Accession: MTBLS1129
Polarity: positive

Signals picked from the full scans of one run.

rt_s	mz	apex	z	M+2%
33	154.990	6.5e3	-	-
33	267.979	2.6e3	-	-
33	482.917	2.1e3	-	-
33	241.000	9.5e3	-	-
33	136.024	9.5e3	-	-
33	309.047	8.9e3	1	-
33	278.054	7.8e3	-	-
33	234.028	7.6e3	-	-
33	393.001	6.7e3	-	-
33	167.510	6.2e3	-	-
33	297.014	6.1e3	-	-
33	119.017	5.9e3	-	-
33	154.033	4.9e3	-	-
33	316.989	4.6e3	-	-
33	320.980	3.3e3	-	-
33	315.022	3.2e3	-	-
33	459.009	3.2e3	-	-
33	377.025	3.1e3	-	-
33	229.049	2.9e3	-	-
33	146.998	2.8e3	-	-
33	339.006	2.7e3	2	-
33	353.013	2.7e3	-	-
33	211.036	2.5e3	-	-
33	172.044	2.3e3	-	-
33	466.936	2.1e3	-	-
33	96.961	2.1e3	-	-
34	145.048	1.2e4	-	-
34	158.504	7.0e3	-	-
34	247.057	5.7e3	-	-
34	183.007	4.5e3	2	-
34	191.983	3.9e3	-	-
34	180.542	3.2e3	-	-
34	230.001	3.1e3	-	-
34	424.993	2.9e3	1	-
34	260.043	2.8e3	-	-
34	203.522	2.7e3	-	-
34	354.940	2.7e3	-	-
34	408.971	2.7e3	-	-
34	374.203	2.5e3	-	-
34	302.969	9.3e3	-	-
34	144.102	4.9e3	-	-
34	677.197	3.8e3	2	-
34	266.020	2.6e3	-	-
34	677.695	2.1e3	2	-
34	414.976	2.1e3	-	-
34	362.009	3.5e3	-	-
34	148.042	3.2e3	-	-
34	298.039	3.6e3	-	-
35	542.069	2.4e3	1	-
35	258.946	6.2e3	-	-
35	580.013	4.4e3	1	-
35	317.981	2.2e3	-	-
35	664.116	6.4e3	1	-
35	324.047	3.3e3	-	-
35	216.017	2.9e3	-	-
35	332.561	2.8e3	-	-
36	193.002	1.1e4	-	-
36	205.021	1.1e4	-	-
36	272.967	8.3e3	-	-
36	117.519	6.7e3	-	-
36	108.514	4.1e3	-	-
36	308.089	3.2e3	-	-
36	409.003	3.0e3	-	-
36	120.019	2.8e3	-	-
36	152.054	2.3e3	-	-
36	295.067	7.6e3	-	-
36	357.036	5.8e3	1	-
36	374.026	5.3e3	1	-
36	239.006	4.5e3	-	-
36	108.511	3.6e3	-	-
36	311.032	2.8e3	-	-
36	126.524	2.8e3	-	-
37	241.976	2.1e3	-	-
38	248.152	3.4e3	-	-
38	169.046	3.1e3	-	-
38	229.155	8.2e3	-	-
38	241.979	2.2e3	-	-
39	112.978	3.7e3	-	-
39	70.012	2.7e3	-	-
39	172.955	2.2e3	-	-
40	255.942	5.4e3	-	-
40	329.031	2.4e3	-	-
40	313.061	3.0e3	-	-
40	282.119	4.6e3	-	-
40	136.059	2.1e3	-	-
40	405.208	2.8e3	1	-
40	199.185	2.2e3	-	-
41	158.154	4.2e3	1	-
41	130.050	1.0e4	-	-
41	227.032	2.6e3	-	-
41	290.135	6.6e3	1	-
41	273.038	3.5e3	-	-
41	182.985	3.3e3	-	-
41	232.013	2.9e3	-	-
42	241.156	4.9e3	-	-
42	241.976	2.5e3	-	-
43	198.941	2.2e3	-	-
44	216.086	2.5e3	-	-
44	146.975	2.3e3	-	-
44	126.989	3.0e3	-	-
